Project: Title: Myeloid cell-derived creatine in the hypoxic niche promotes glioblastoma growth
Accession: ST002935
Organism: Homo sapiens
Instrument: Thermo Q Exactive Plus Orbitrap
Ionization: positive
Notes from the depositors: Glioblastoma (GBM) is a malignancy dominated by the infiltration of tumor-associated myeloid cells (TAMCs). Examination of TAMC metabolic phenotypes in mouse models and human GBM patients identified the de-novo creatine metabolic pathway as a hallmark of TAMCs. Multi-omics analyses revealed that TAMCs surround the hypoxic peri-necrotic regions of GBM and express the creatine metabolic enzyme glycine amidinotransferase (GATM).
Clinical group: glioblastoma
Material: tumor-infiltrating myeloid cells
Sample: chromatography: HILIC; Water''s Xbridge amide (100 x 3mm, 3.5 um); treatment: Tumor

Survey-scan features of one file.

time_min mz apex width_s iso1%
5.60 160.0968 1.7e4 31 -
5.60 619.3095 1.7e4 16 -
5.60 165.1022 1.6e4 12 -
5.63 83.0629 1.0e5 59 -
5.63 616.8328 4.3e4 22 82
5.63 627.2973 4.3e4 16 44
5.63 137.9483 3.6e4 18 -
5.63 583.2716 3.4e4 16 -
5.63 715.3496 3.1e4 8 -
5.63 128.0276 2.7e4 14 -
5.63 110.0600 2.0e4 70 -
5.63 570.2821 1.6e4 14 -
5.67 186.9953 1.9e5 20 -
5.67 606.3687 7.0e4 12 46
5.67 628.3811 6.0e4 18 -
5.67 650.3942 5.5e4 20 50
5.67 584.3554 5.5e4 10 -
5.67 682.8708 4.7e4 12 -
5.67 672.4082 4.4e4 8 -
5.67 638.8461 4.2e4 20 61
5.67 450.3211 3.9e4 35 -
5.67 245.1149 3.8e4 92 -
5.67 693.3355 3.0e4 20 -
5.67 605.2846 2.4e4 66 -
5.67 172.1331 2.3e4 47 -
5.67 83.0688 2.2e4 43 -
5.67 60.0576 2.1e4 31 -
5.67 152.0818 2.0e4 43 -
5.67 154.0863 1.9e4 48 -
5.67 176.0916 1.7e4 22 -
5.70 564.2694 6.2e4 12 -
5.70 453.2093 4.8e4 41 -
5.70 660.8588 3.7e4 24 -
5.70 376.9309 3.3e4 59 -
5.70 790.4687 3.1e4 114 -
5.70 594.8207 2.6e4 24 -
5.70 171.1127 2.5e4 76 -
5.70 170.1175 2.2e4 106 -
5.73 548.2966 6.3e4 12 -
5.73 694.4192 5.7e4 8 50
5.73 367.2638 5.4e4 16 -
5.73 228.8130 3.6e4 20 -
5.73 93.0447 3.5e4 151 -
5.73 140.0818 2.9e4 109 -
5.73 83.0401 2.5e4 19 -
5.77 524.2985 1.5e5 14 30
5.77 61.0398 5.4e4 21 -
5.77 289.2204 4.6e4 15 -
5.77 102.0661 3.1e4 31 -
5.80 299.1421 2.3e5 18 18
5.80 599.5478 1.0e5 19 -
5.80 843.5436 6.8e4 16 28
5.80 184.0567 6.3e4 12 -
5.80 200.0342 5.4e4 10 -
5.80 733.5203 4.5e4 14 -
5.80 137.9435 3.9e4 78 -
5.80 106.0523 2.7e4 45 -
5.80 241.0604 2.6e4 8 -
5.80 149.0709 1.9e4 54 -
5.80 219.9465 1.8e4 20 -
5.80 337.1424 1.8e4 23 -
5.83 787.4698 4.1e5 15 38
5.83 83.2772 2.6e5 17 -
5.83 771.4958 2.2e5 15 44
5.83 83.3901 2.0e5 15 -
5.83 83.3886 1.1e5 15 -
5.83 93.8140 4.2e4 14 -
5.83 167.1179 4.2e4 47 -
5.83 83.5015 4.1e4 15 -
5.83 180.9782 3.5e4 63 -
5.83 187.3774 3.4e4 17 -
5.83 339.0174 3.4e4 45 -
5.83 83.5004 3.2e4 16 -
5.86 497.2357 4.1e4 62 -
5.86 154.0974 2.9e4 10 -
5.86 64.1849 2.7e4 12 -
5.86 68.0451 2.1e4 21 -
5.90 288.2170 1.6e5 23 -
5.90 83.0634 9.7e4 10 -
5.90 601.3344 4.6e4 10 -
5.90 86.0712 3.2e4 37 -
5.90 160.0968 1.9e4 18 -
5.92 335.1189 4.8e4 15 -
5.92 106.0521 2.8e4 14 -
5.92 319.9817 2.8e4 86 -
5.92 245.1149 2.2e4 12 -
5.92 229.1411 1.7e4 12 -
5.96 300.2776 2.5e5 19 39
5.96 296.2096 9.4e4 8 -
5.96 600.5506 4.3e4 17 -
5.96 142.1590 4.1e4 10 -
5.96 405.2098 3.5e4 53 -
5.96 82.9448 3.2e4 12 -
5.99 109.0715 2.2e4 14 -
5.99 208.0806 2.0e4 14 -
5.99 198.9650 1.6e4 8 -
6.02 575.4256 8.8e4 10 -
6.02 123.0845 3.1e4 57 -
6.02 126.0913 2.7e4 14 -
6.02 190.1437 2.7e4 8 -
6.02 183.1241 2.1e4 28 -
6.06 128.0818 2.2e4 16 -
6.06 476.3058 1.8e4 10 -
6.09 426.3211 7.6e4 16 -
6.09 308.0636 2.7e4 19 -
6.12 218.1750 2.6e5 12 13
6.12 138.9382 2.2e5 184 -
6.12 223.0089 6.2e4 12 -
6.16 613.4025 3.1e5 10 32
6.16 65.8241 1.8e5 10 -
6.16 140.0015 1.7e5 79 -
6.16 139.1229 1.3e5 8 -
6.16 223.0583 1.0e5 79 -
6.16 65.8231 8.8e4 8 -
6.16 294.9292 8.0e4 63 -
6.16 242.2842 8.0e4 18 -
6.16 127.0866 7.9e4 73 -
6.16 264.9758 6.6e4 34 -
6.16 74.0523 4.9e4 8 -
6.16 207.0281 3.7e4 34 -
6.16 213.9344 3.7e4 47 -
6.16 126.0661 3.2e4 42 -
6.16 348.0388 2.8e4 45 -
6.16 223.0531 2.7e4 35 -
6.16 282.0134 2.6e4 45 -
6.16 136.0757 2.4e4 65 -
6.16 196.9613 2.2e4 16 -
6.16 174.1125 2.1e4 28 -
6.16 134.0713 1.9e4 16 -
6.19 368.2534 3.8e5 10 43
6.19 65.7115 2.8e5 8 -
6.19 80.9931 9.7e4 216 -
6.19 89.0708 4.2e4 67 -
6.19 230.8101 3.9e4 40 -
6.19 316.9200 3.6e4 73 -
6.19 137.0588 3.2e4 69 -
6.19 287.2521 2.9e4 38 -
6.19 254.9611 2.7e4 34 -
6.19 167.0928 2.5e4 39 -
6.19 208.0811 2.5e4 38 -
6.19 219.9464 2.4e4 20 -
6.19 83.0400 2.1e4 46 -
6.19 68.0451 1.9e4 18 -
6.22 74.0600 4.6e5 43 -
6.22 83.0577 8.3e4 31 -
6.22 196.9523 8.1e4 73 -
6.22 207.0810 7.4e4 57 -
6.22 226.0854 4.3e4 20 -
6.22 228.8130 3.7e4 18 -
6.22 218.0336 3.6e4 49 -
6.22 223.9992 2.8e4 43 -
6.22 156.0767 2.5e4 71 -
6.22 98.0600 1.6e4 40 -
6.22 61.0479 1.6e4 18 -
6.26 247.1441 1.9e5 12 -
6.26 305.1972 1.8e5 10 -
6.26 323.0399 7.4e4 67 -
6.26 288.0304 4.3e4 30 -
6.29 72.0808 2.0e5 160 -
6.29 178.1338 1.4e5 8 -
6.29 286.2489 9.3e4 43 -
6.29 263.0316 6.0e4 57 -
6.29 178.1225 3.5e4 18 -
6.29 184.1808 3.1e4 41 -
6.29 230.1863 2.7e4 30 -
6.29 182.0924 2.5e4 38 -
6.29 98.0713 2.3e4 22 -
6.32 287.2441 3.7e5 43 17
6.32 166.0514 3.5e5 82 -
6.32 81.9878 3.4e5 107 -
6.32 146.0188 3.0e5 146 -
6.32 202.9692 2.9e5 149 -
6.32 237.9788 2.7e5 73 -
6.32 89.1073 2.6e5 49 -
6.32 208.0749 2.2e5 82 11
6.32 207.0782 1.6e5 69 -
6.32 161.9927 1.1e5 159 -
6.32 257.2336 1.0e5 41 -
6.32 189.1729 8.0e4 28 -
6.32 184.0619 6.2e4 10 -
6.32 222.0009 5.6e4 36 -
6.32 280.9496 5.4e4 22 -
6.32 188.1659 5.2e4 10 -
6.32 238.9333 4.0e4 32 -
6.32 364.0148 3.7e4 61 -
6.32 180.9873 3.5e4 59 -
6.32 126.0215 2.6e4 41 -
6.32 230.1399 2.6e4 26 -
6.32 199.9540 2.3e4 18 -
6.32 134.1175 2.1e4 22 -
6.32 177.0883 1.9e4 10 -
6.32 142.0347 1.8e4 22 -
6.35 222.0054 2.7e5 61 -
6.35 278.9519 1.6e5 51 -
6.35 199.0389 1.3e5 75 -
6.35 247.1665 1.1e5 46 -
6.35 242.0528 7.7e4 34 -
6.35 360.9555 6.6e4 41 -
6.35 176.8753 6.0e4 24 -
6.35 240.0655 5.2e4 65 -
